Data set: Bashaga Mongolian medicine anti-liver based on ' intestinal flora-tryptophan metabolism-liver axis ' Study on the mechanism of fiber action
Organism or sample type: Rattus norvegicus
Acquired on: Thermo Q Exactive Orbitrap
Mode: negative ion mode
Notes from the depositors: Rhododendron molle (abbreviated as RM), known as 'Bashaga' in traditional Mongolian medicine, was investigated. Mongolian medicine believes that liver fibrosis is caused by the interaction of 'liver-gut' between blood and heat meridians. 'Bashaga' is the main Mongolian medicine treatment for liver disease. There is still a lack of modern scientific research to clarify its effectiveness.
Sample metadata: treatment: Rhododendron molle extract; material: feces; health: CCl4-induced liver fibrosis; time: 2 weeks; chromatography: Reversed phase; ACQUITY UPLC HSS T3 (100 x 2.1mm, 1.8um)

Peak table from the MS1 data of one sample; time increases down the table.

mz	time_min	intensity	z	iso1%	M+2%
248.893	0.27	2.4e4	-	-	-
326.749	0.38	2.8e4	-	-	-
125.872	0.41	4.1e5	-	-	-
303.887	0.41	1.2e5	-	-	-
299.259	0.41	1.0e5	-	-	-
225.872	0.41	3.7e4	-	-	-
225.827	0.41	2.5e4	-	-	-
152.894	0.45	4.5e4	-	-	-
216.876	0.45	3.2e4	-	-	-
244.897	0.56	5.7e4	-	-	-
220.872	0.56	2.8e4	-	-	-
152.894	0.66	4.3e4	-	-	-
158.846	0.66	2.6e4	-	-	-
324.846	0.74	8.3e4	-	-	-
184.914	0.74	3.4e4	-	-	-
368.773	0.74	3.4e4	-	-	-
420.813	0.74	2.5e4	-	-	-
152.894	0.84	5.5e4	-	-	-
320.886	0.88	1.3e5	-	-	-
337.876	0.88	5.3e4	-	-	-
346.811	0.88	2.6e4	-	-	-
307.856	0.92	2.2e5	-	-	-
102.947	0.92	1.3e5	-	-	-
308.864	0.92	2.5e4	-	-	-
253.889	0.92	2.4e4	-	-	-
169.894	0.95	4.1e4	-	-	-
393.795	0.99	3.1e4	-	-	-
146.938	1.02	5.6e5	-	-	-
336.858	1.02	3.4e4	-	-	-
241.899	1.06	2.8e5	-	-	-
201.847	1.06	1.1e5	-	-	-
197.851	1.10	5.7e5	-	-	-
170.832	1.10	2.5e5	-	-	-
168.835	1.10	2.0e5	-	-	-
168.886	1.10	1.8e5	-	-	-
247.899	1.10	1.3e5	-	-	-
164.934	1.13	3.6e5	-	-	-
230.908	1.13	3.4e5	1	22	-
180.899	1.13	1.2e5	-	-	-
323.929	1.13	1.1e5	-	-	-
